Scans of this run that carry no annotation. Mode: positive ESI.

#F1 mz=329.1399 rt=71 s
244.1674:308 242.1250:190 227.0904:255 198.1038:211 197.1301:999 187.1068:409 183.1463:195 169.0926:247 167.1233:186 161.0914:195 157.1309:288 157.0924:194 155.0835:203 150.0619:203 141.1009:205 139.0854:194 136.0778:278 129.0735:383

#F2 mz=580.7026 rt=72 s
484.1997:367 438.2020:290 427.1397:215 416.1685:232 408.1487:271 391.1391:209 361.1379:210 343.1230:302 262.1014:999 245.0737:300 244.1265:431 229.1211:399 227.0697:464 201.1234:633 199.0753:221 185.0561:230 147.0770:741 130.0499:927

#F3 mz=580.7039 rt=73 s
571.2327:224 484.1941:171 456.2087:185 343.1278:259 262.1022:520 256.0877:241 245.0749:156 244.1291:396 229.1176:230 228.1003:173 227.0648:270 202.1271:135 201.1216:999 185.0553:205 182.0475:138 148.0774:123 147.0777:605 130.0502:596

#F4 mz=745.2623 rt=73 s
648.3017:251 647.2980:332 608.1953:382 528.2341:300 513.1197:336 510.2213:703 495.1151:590 474.1862:250 426.0930:529 415.1474:766 397.1405:764 328.1145:699 276.1361:338 258.1108:234 199.0734:999 171.0821:464 165.1009:338 120.0844:712

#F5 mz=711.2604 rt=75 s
614.2788:146 613.2939:139 595.2718:181 478.1911:212 450.1974:172 414.2082:165 413.2025:999 349.1517:190 345.1803:188 344.1821:500 321.1549:250 297.1278:196 296.1216:704 229.1138:140 227.1032:227 199.1083:175 167.0804:152 139.0878:163

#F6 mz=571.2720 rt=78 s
571.2779:172 339.1702:188 338.1310:201 292.1081:159 286.1793:166 286.1015:343 282.1618:144 268.0926:538 246.0756:144 240.0987:155 233.1237:170 217.1290:151 215.1344:148 201.1263:398 198.0794:172 197.1322:149 187.1104:999 106.0509:150

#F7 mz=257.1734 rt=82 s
254.1478:203 246.1881:189 226.1577:348 226.1178:152 211.1596:240 197.1063:224 185.1068:185 181.0975:194 169.1308:508 164.1458:192 158.0937:160 155.0827:999 154.0110:156 147.1118:160 139.1028:165 130.0865:422 129.1001:343 127.0866:374

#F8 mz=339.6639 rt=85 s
323.1202:133 322.1136:450 305.1104:108 304.1023:999 294.1216:96 281.1603:80 274.0956:77 272.1361:86 245.1166:82 244.1348:137 236.0853:117 235.0817:823 217.0708:238 193.0725:136 190.0585:69 147.0762:167 130.0495:89 127.0895:65

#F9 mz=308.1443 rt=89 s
286.1422:181 276.1103:147 264.1593:132 262.1334:171 261.1265:678 251.1515:231 240.1313:269 222.1275:369 209.0918:195 205.0963:245 199.1047:164 183.1431:155 177.1056:157 171.0955:503 133.0318:172 129.1023:999 110.0710:238 106.0569:136

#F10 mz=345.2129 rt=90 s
335.0923:426 317.0811:531 300.0763:153 299.0708:736 244.1586:268 197.0411:175 187.1058:244 175.1125:428 172.1132:150 171.1099:163 169.0869:239 159.0944:211 154.0522:165 130.1094:197 129.1013:999 118.0900:199 114.0907:152 110.0727:229

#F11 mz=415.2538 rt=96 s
316.1881:314 303.0963:338 298.1821:138 256.1487:125 245.1124:146 219.1345:263 219.1070:169 211.1445:549 201.1250:107 197.1285:226 184.1532:98 183.1490:999 170.0596:165 169.1334:215 159.0905:733 144.0808:115 130.0685:115 125.0706:122

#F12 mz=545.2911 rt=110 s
543.3409:77 357.2047:118 345.1843:104 326.1341:126 248.1275:107 246.1348:87 244.1286:999 231.1005:93 230.1170:158 227.1064:86 226.1173:163 198.1219:81 183.1406:130 173.1278:173 173.0885:97 171.0759:106 159.0788:93 147.0763:294

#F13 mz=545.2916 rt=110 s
374.1538:65 345.1774:218 329.1837:86 284.1618:78 248.1258:67 245.1267:194 244.1286:999 231.0994:119 230.1143:152 227.1042:143 226.1175:186 214.1211:109 189.0827:82 185.0929:68 169.0988:125 161.0924:64 147.0769:300 130.0514:63

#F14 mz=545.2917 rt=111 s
357.2097:78 345.1786:123 343.1689:58 328.1487:38 245.1289:157 244.1296:999 230.1104:67 229.1237:39 227.1191:42 226.1174:219 226.0599:40 214.1188:72 213.1039:38 203.1291:41 201.1245:76 159.0752:60 147.0776:162 130.0501:89

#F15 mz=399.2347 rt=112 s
399.2311:548 287.1564:189 286.1510:999 271.1745:151 268.1427:119 251.1141:282 240.1453:165 229.1566:159 225.1763:97 210.1021:101 209.0943:446 208.1058:105 183.1466:86 181.0961:264 140.0828:96 129.0995:132 120.0845:108 108.0543:95

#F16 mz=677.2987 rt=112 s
675.3025:331 588.2432:263 475.1677:800 447.1558:254 414.1827:299 347.1283:432 346.1232:999 344.1765:674 332.1450:354 331.1638:424 264.0961:247 245.0765:590 231.0954:384 227.0704:286 203.1067:584 199.1853:273 187.1454:247 185.0882:259

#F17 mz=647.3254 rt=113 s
413.2352:123 334.1589:134 326.1782:106 315.1769:107 314.1692:808 300.1552:123 244.1384:184 243.1355:999 235.0928:203 229.1260:145 217.0809:263 215.1375:428 201.1231:120 201.0865:322 173.1161:112 173.0923:113 171.1125:194 143.1176:106

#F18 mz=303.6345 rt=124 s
286.1212:190 246.0768:114 232.1026:131 231.1001:332 227.1109:145 215.0909:145 213.0960:127 203.1042:999 199.0760:190 196.0971:134 185.0943:266 168.0659:120 157.1338:127 140.0684:138 138.0207:120 130.0660:301 129.1045:258 102.0571:128

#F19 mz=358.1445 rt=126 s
340.1638:179 263.0767:154 248.1088:241 234.1092:161 229.1561:272 227.0736:267 215.1366:576 211.1129:244 209.0942:415 197.1340:201 185.0321:181 181.0983:999 156.0788:242 147.1133:163 139.0567:193 126.0610:224 125.8349:153 108.0554:156

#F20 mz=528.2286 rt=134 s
330.1625:145 313.1567:72 312.1533:284 284.1594:101 267.1501:72 266.1496:264 229.1177:173 215.1395:115 203.1021:999 201.1246:725 201.0829:72 199.0683:135 183.1136:147 181.0615:97 173.1296:70 173.0902:80 155.1154:95 102.0549:89

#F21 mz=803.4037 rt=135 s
628.2953:49 577.8013:50 577.3037:184 576.8029:656 576.3015:999 524.3112:44 478.1954:55 477.1957:232 468.2472:51 455.2100:67 420.2194:55 419.7188:90 385.2498:29 315.1732:111 314.1701:383 266.1208:44 217.1201:69 215.1399:124

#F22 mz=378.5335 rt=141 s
328.1364:260 252.1277:308 244.1634:999 226.1525:283 219.0780:264 201.1240:859 199.1024:327 183.1134:484 173.0931:398 171.1104:379 136.0730:400 130.0516:599 129.1022:354 116.0684:364 110.0698:327 104.0769:253 98.0635:285 97.0818:289

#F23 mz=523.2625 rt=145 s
500.2687:46 358.1333:90 324.0745:47 244.1286:92 243.1081:98 229.1193:54 227.1129:85 226.0848:79 218.1205:128 217.1181:999 202.1210:51 201.1239:223 199.1089:63 147.0772:53 136.0751:55 132.0776:142 129.1051:47 110.0701:74

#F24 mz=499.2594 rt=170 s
475.2106:212 474.2093:798 446.2127:297 364.1807:84 363.1789:381 346.1488:398 318.1528:148 315.1743:90 314.1720:723 296.1584:109 284.1277:96 266.1236:133 217.1189:999 199.1077:136 191.0813:111 187.1084:168 183.1507:113 155.0887:104

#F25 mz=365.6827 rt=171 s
294.1627:243 256.1522:127 250.1545:146 249.1294:122 245.1644:170 245.1284:138 244.1660:816 226.1577:142 217.1317:430 197.1288:217 182.0819:125 167.0813:999 156.0837:121 147.1115:220 130.0865:267 129.1062:174 120.0802:186 110.0743:452

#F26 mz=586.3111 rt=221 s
399.2035:278 365.2201:759 337.2235:834 302.1524:249 301.1500:999 284.1251:469 263.1375:370 235.1462:307 230.1111:235 229.1549:271 217.1351:423 213.0904:240 212.1037:720 211.1429:299 204.1030:331 183.1470:579 155.0815:425 136.0778:593

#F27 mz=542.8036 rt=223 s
365.2158:143 361.1935:239 360.1890:974 337.2242:151 331.1604:159 298.1754:115 296.1971:212 264.1424:146 263.1379:999 252.1358:86 244.1310:89 230.1116:245 229.1527:157 217.1330:112 213.1050:85 212.1031:503 197.1288:283 169.1338:165

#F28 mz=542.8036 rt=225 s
366.2188:180 360.1906:999 298.1789:138 296.1970:335 263.1395:892 245.1172:225 244.1279:174 235.1460:133 230.1120:410 229.1535:252 217.1355:133 215.1370:185 212.1037:459 211.1470:148 197.1296:284 183.1492:156 155.0803:218 136.0757:164

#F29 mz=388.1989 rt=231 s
384.6688:338 370.1724:260 368.6732:765 362.1644:459 361.6679:345 360.6776:394 346.6722:265 339.6760:204 332.6797:258 320.1432:999 297.1435:322 296.1635:233 249.1178:219 197.1288:344 196.1041:241 172.1514:272 171.1491:848 102.0557:282

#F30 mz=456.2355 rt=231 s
449.2005:62 433.2183:67 405.2091:100 383.2266:145 325.1627:84 292.1256:83 286.1764:71 263.1345:141 236.1499:87 235.1444:270 229.1536:170 183.1485:96 166.0620:56 155.0921:73 137.0783:90 136.0761:999 116.0694:85 110.0733:76

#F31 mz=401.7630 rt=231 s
377.2001:78 376.1975:286 365.2344:144 364.2333:483 348.2061:84 279.1441:135 261.1334:156 252.1517:119 251.1497:999 234.1211:117 229.1567:477 223.1565:309 211.1454:250 183.1496:185 178.1317:79 166.0607:153 116.0703:68 110.0723:191

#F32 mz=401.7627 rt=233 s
376.1983:515 365.2391:123 364.2352:671 362.1818:178 279.1461:208 261.1313:239 252.1542:211 251.1495:999 249.0965:239 234.1254:393 230.1562:274 229.1557:797 223.1559:331 211.1432:240 183.1480:213 166.0632:140 116.0731:201 110.0735:144

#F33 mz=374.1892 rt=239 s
372.2004:159 279.1327:186 261.1226:195 259.1103:129 243.1126:125 233.1750:178 233.1294:691 232.1144:195 231.1118:800 223.1502:137 221.1254:118 212.1567:136 211.1478:205 183.1507:279 136.0756:734 127.0887:151 120.0790:352 116.0714:999

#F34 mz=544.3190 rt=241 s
462.2863:202 461.2847:455 433.2939:224 392.2285:505 348.2020:614 302.1489:238 279.1469:203 274.1535:187 251.1494:343 229.1527:341 223.1525:223 217.1346:246 211.1432:401 183.1510:321 155.0837:880 127.0870:999 116.0703:790 110.0696:308

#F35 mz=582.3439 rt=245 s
399.2032:63 326.2104:63 310.2115:142 302.1529:58 245.1344:135 244.1290:999 229.1551:221 227.1051:121 217.1353:110 213.0880:65 211.1475:161 200.1404:53 197.1280:73 184.1537:53 183.1485:135 155.0844:154 147.0761:92 136.0749:62

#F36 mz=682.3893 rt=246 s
653.3621:249 638.3429:118 453.2420:242 409.2513:82 395.2610:152 361.1890:95 360.1908:999 344.1823:110 340.1643:113 308.1991:111 296.1935:92 264.1397:81 263.1353:438 230.1098:182 229.1545:122 197.1282:118 183.1483:121 173.1257:78

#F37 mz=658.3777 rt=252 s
638.3549:91 584.3346:129 583.3271:305 538.3072:75 537.3107:73 486.2749:96 455.2620:307 343.1866:94 342.1826:158 326.2065:81 246.1201:107 245.1148:999 227.1002:72 217.1323:140 183.1527:95 169.1337:89 120.0783:82 101.0727:70

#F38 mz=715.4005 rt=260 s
639.3847:229 609.3416:140 463.2440:117 441.2603:273 400.1975:134 388.1797:288 384.2223:199 383.2292:753 365.2226:122 344.1887:146 337.2238:131 334.1985:128 326.2087:133 286.1745:262 245.1117:111 230.1530:114 229.1555:999 183.1480:118

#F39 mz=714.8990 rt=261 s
639.3859:122 604.3071:165 496.2753:141 398.2149:121 384.2297:115 383.2328:472 365.2216:107 344.2014:151 342.1873:112 337.2259:147 286.1801:306 279.1732:96 245.1182:233 230.1550:133 230.1126:134 229.1540:999 183.1489:132 155.0819:103

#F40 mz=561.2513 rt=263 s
547.7760:437 525.7723:542 525.2621:999 517.2557:354 511.7157:616 499.7264:427 454.2379:367 441.7414:393 394.2007:571 382.1726:415 360.1861:386 273.1339:354 229.1555:498 227.1037:453 225.1451:383 217.1356:578 211.1452:459 136.0754:619

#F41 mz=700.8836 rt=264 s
689.4089:158 644.0063:306 609.3380:166 583.3303:161 581.3335:239 473.2818:272 456.2759:165 455.2682:234 399.2059:170 383.2276:339 302.1593:223 286.1758:260 286.1474:181 245.1196:343 244.1281:245 230.1555:215 229.1529:999 155.0809:343

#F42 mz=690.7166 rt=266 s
638.3588:223 584.3236:269 583.3207:369 567.3090:130 565.6868:126 486.2795:189 473.6979:154 455.2659:192 395.2841:144 381.7469:120 360.2018:153 342.1825:190 251.1488:129 246.1200:119 245.1136:999 244.1275:125 229.1569:203 199.1152:134

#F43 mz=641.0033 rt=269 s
631.5676:338 622.0466:415 602.0264:999 581.2186:315 561.9990:392 561.7739:319 517.9578:434 453.3094:353 381.2453:388 359.1620:396 340.6850:430 288.1057:327 249.0933:353 246.1298:327 236.1081:315 229.1215:369 224.1599:396 121.0868:377

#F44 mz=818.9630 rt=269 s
711.4221:127 710.4229:99 665.9970:86 612.3552:99 611.3542:105 583.3221:326 554.3295:139 512.2847:100 373.2177:110 345.1851:191 344.1810:999 327.1720:90 277.1051:87 247.1290:171 242.1467:153 227.0961:227 199.1013:105 111.1018:87

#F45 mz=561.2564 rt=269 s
561.2496:999 558.6240:280 547.2751:330 525.2532:275 476.2253:283 467.6948:272 446.2040:266 441.2103:292 435.1959:333 413.7369:283 346.1794:260 344.1852:418 310.1524:456 303.1950:301 229.1559:576 213.0691:333 199.1421:438 199.1140:336

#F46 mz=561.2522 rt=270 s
561.2462:999 544.2439:141 525.2552:194 524.2755:157 513.2150:187 504.1649:200 426.6502:141 416.7509:170 322.8705:160 317.0158:149 303.2029:248 229.1520:138 183.1517:275 171.1490:343 157.0873:160 155.0870:150 120.0827:166 107.0525:215

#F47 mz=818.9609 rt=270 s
711.4235:287 710.4186:390 682.4472:130 650.7829:91 611.3650:111 585.3293:166 583.3398:233 475.1977:96 454.2212:109 409.2841:180 345.1856:213 344.1810:999 343.1893:117 242.1524:115 229.1527:190 227.1044:249 199.0995:136 183.1085:115

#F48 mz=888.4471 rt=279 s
653.4134:95 644.0353:88 638.5785:95 537.2875:88 509.3214:81 506.2623:87 506.2125:87 385.2310:129 384.2373:114 383.2253:999 381.7874:94 359.1601:150 302.2388:83 286.1725:136 240.1680:96 229.1505:85 227.1030:105 152.8928:90

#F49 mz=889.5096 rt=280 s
851.5360:151 757.1764:149 644.0280:158 584.3329:237 479.2341:159 390.1680:173 384.2336:355 383.2278:999 359.1575:236 345.1807:270 344.1757:337 337.2180:181 333.1081:196 244.1247:163 229.1537:284 227.1041:216 215.1327:149 178.8828:164

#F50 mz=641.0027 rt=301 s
602.0211:999 600.3018:260 594.9886:250 573.3226:293 549.9118:239 518.0216:293 509.5954:300 448.8408:239 434.8186:335 420.7061:382 396.9502:260 360.9744:300 351.1980:257 349.0096:310 337.1805:339 247.1990:432 182.9461:275 115.9592:235

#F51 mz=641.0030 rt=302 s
602.8833:199 602.0276:999 601.9659:260 598.9758:224 589.0808:193 582.0190:345 573.0189:262 546.1511:199 534.2371:188 518.0160:196 483.2441:207 477.2322:193 462.9684:221 406.8327:193 404.0331:237 313.9740:212 250.0815:328 213.1197:306

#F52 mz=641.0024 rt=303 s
622.2708:392 602.0237:999 601.9647:387 582.0136:330 567.9211:306 547.2203:435 538.9901:473 529.3005:411 471.7796:311 444.0057:339 440.0503:483 426.2006:469 417.0147:401 365.9499:306 326.1804:315 322.0391:416 245.0546:315 189.0211:401

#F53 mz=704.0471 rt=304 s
662.3297:134 645.0051:149 644.0043:999 619.0242:126 596.1182:169 566.9128:107 512.1049:101 464.7915:102 442.4464:109 435.1541:145 414.1892:99 413.1382:115 366.8934:109 290.8235:107 254.1403:153 242.1288:121 231.1155:113 169.9557:121

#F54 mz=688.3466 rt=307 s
686.3928:178 622.0361:160 600.3307:133 504.0154:133 488.8156:125 460.2098:255 364.1453:153 363.1575:253 363.1185:146 335.1480:999 268.1889:125 268.0738:267 250.0650:204 231.1160:202 212.1501:227 211.1482:451 201.9400:173 183.1460:532

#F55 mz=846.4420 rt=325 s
622.0331:32 599.2620:32 439.1802:35 438.1949:38 437.1939:999 417.2323:49 416.2142:148 415.2125:212 396.1568:39 367.8958:42 286.2400:33 281.1381:156 233.0253:33 216.1406:33 135.0804:128 133.0696:45 129.0554:34 119.0849:445

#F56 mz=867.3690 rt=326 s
860.9902:78 785.0375:67 667.4129:71 586.2689:79 571.0135:85 537.3306:77 495.1908:69 462.7092:85 455.1895:78 454.1683:541 453.1696:999 453.0287:87 437.2063:118 415.9066:68 405.2618:65 342.9653:77 317.9636:79 311.1548:97

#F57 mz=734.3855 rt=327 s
624.0462:62 622.0360:92 603.1285:79 495.8847:71 464.1875:66 440.2068:113 438.1935:215 437.1940:999 421.2350:91 416.9448:65 405.2201:70 363.2397:93 338.0310:70 321.1801:63 320.1876:115 280.1322:65 214.1280:81 209.1146:106

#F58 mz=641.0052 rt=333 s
635.4979:534 620.0569:612 605.9938:534 602.0240:775 601.9258:534 558.0233:456 550.9238:646 546.0255:431 533.0953:474 484.0940:586 432.0772:861 365.2241:456 326.1718:723 313.2574:715 272.1402:491 269.2632:999 260.0038:879 210.1354:775

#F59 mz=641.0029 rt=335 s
639.2179:674 637.3712:538 604.0250:786 602.0327:999 562.3291:769 545.1130:547 540.9982:743 504.0604:649 483.1943:939 481.1636:820 469.1792:589 424.7017:615 414.7979:606 342.9993:615 297.0433:683 257.1295:683 222.9736:564 183.1120:547

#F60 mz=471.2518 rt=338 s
469.2030:125 448.1927:69 447.1797:131 432.2119:95 431.2185:999 431.1543:59 426.9019:54 423.1586:64 420.2449:73 413.2124:203 405.0982:99 360.1375:69 333.2330:62 320.9628:72 319.8323:75 311.2603:308 218.2681:56 195.0050:61

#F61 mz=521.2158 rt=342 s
459.6881:125 449.1671:106 448.1901:167 447.1774:999 440.9928:103 429.6750:145 429.1696:385 391.1769:132 385.1387:178 329.1926:112 320.0670:120 311.1969:104 285.0031:150 267.0917:123 228.9844:142 227.0539:151 192.9561:128 183.0676:115

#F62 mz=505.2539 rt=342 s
449.0417:96 431.2022:119 413.2094:133 312.2592:298 311.2560:921 293.1993:113 291.2294:98 289.9276:96 284.9365:107 270.1878:132 269.0244:194 229.1163:136 196.0096:92 195.0027:999 188.9700:143 176.9908:453 115.0411:140 107.0879:121

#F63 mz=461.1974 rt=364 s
448.1755:129 434.4744:124 429.1723:333 427.0087:134 405.1676:267 354.2255:146 311.1895:316 293.1712:354 279.0546:185 246.9893:157 243.0740:190 242.9834:225 224.9825:120 224.9514:190 206.9833:160 204.9825:206 150.9462:999 121.1038:173

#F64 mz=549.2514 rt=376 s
494.0112:125 493.9871:95 476.2310:180 475.2170:999 458.2160:163 457.2138:194 401.1836:91 386.9768:91 357.2312:113 339.2244:257 324.8356:94 321.2078:172 264.1977:90 246.9837:107 188.9067:96 182.1525:90 174.9174:103 137.1076:153

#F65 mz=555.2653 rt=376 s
555.2645:379 553.2531:90 481.2401:93 475.2209:107 473.3885:79 473.3424:132 464.2281:95 463.2195:999 409.1819:79 388.6502:83 339.2886:128 266.9749:100 232.9833:97 216.9903:112 213.9055:80 198.9717:629 173.0395:91 144.9192:158

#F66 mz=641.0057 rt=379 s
603.0271:634 602.0487:467 599.2941:335 583.0081:383 575.0255:341 561.3923:999 518.0168:341 514.9675:407 504.4400:490 479.2493:676 351.2718:347 314.1639:568 310.9903:515 261.0045:490 228.1069:473 224.9631:425 198.9188:353 134.9624:353

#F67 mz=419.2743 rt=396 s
419.2770:999 403.2771:96 350.1431:64 349.9734:51 333.1582:125 331.3407:52 306.1666:51 296.8602:55 255.2095:53 251.1630:60 142.0602:31 112.0472:63

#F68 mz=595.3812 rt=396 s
595.3781:999 515.1897:56 510.2810:38 509.2741:89 501.2691:38 499.2677:71 467.2183:45 460.9767:70 400.7291:42 363.2364:47 352.1932:73 347.1739:43 329.0035:37 248.2084:42 224.9747:56 221.0156:47 212.9220:50 184.1022:84

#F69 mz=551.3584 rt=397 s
551.3541:999 495.2337:34 463.2182:90 449.2007:35 407.1812:34 341.1028:38 330.2024:45 307.0433:49 268.8042:51 259.1188:50 224.9803:73 199.1115:49 199.0799:58 186.0856:110 184.1044:51 169.0394:47 168.9557:35 136.9280:43

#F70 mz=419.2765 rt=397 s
419.2758:999 401.1736:8 347.1841:20 333.1862:18 333.1666:23 323.2280:14 313.1951:19 306.1117:20 293.1371:37 293.1056:18 285.0331:13 238.8586:17 200.0771:17 176.8994:20 168.9565:15 155.0674:22

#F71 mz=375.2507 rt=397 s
373.3623:262 347.9755:197 249.1062:317 248.8117:562 248.1017:311 213.0509:808 204.8837:338 199.1091:398 193.1181:295 111.0450:999 105.0678:322

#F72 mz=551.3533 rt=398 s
551.3549:999 495.2468:184 494.0011:83 463.7853:77 463.2272:108 449.1991:90 425.2253:81 407.1972:136 339.2128:111 297.8947:75 245.2780:90 242.9935:113 191.0809:122 191.0199:113 161.9202:112 150.9295:93 142.0620:67 133.0726:128

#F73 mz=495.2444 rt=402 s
495.2446:999 475.7532:121 463.2206:401 371.8071:107 324.3063:126 316.9259:98 227.0163:110 212.9940:91 199.9757:63 170.9876:161 169.0216:121 156.9628:789 136.0879:170 124.9356:165

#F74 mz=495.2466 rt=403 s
495.2405:970 493.3122:45 490.5403:32 465.2285:59 464.2013:107 463.3315:68 463.2201:999 455.2607:71 339.2924:64 339.2577:112 339.0970:50 327.2275:38 316.8491:54 231.9996:70 212.9926:208 189.0408:82 156.9664:276 124.9402:292

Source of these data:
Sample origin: Vibrio mediterranei and Vibrio coralliilyticus
Instrument: maXis
Method: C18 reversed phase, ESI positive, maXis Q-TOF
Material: bacterial culture
Setting: 20 °C
Treatment: coculture
Title: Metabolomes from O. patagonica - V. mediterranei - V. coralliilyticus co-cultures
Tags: Coral, vibrio, Coral bleaching
MassIVE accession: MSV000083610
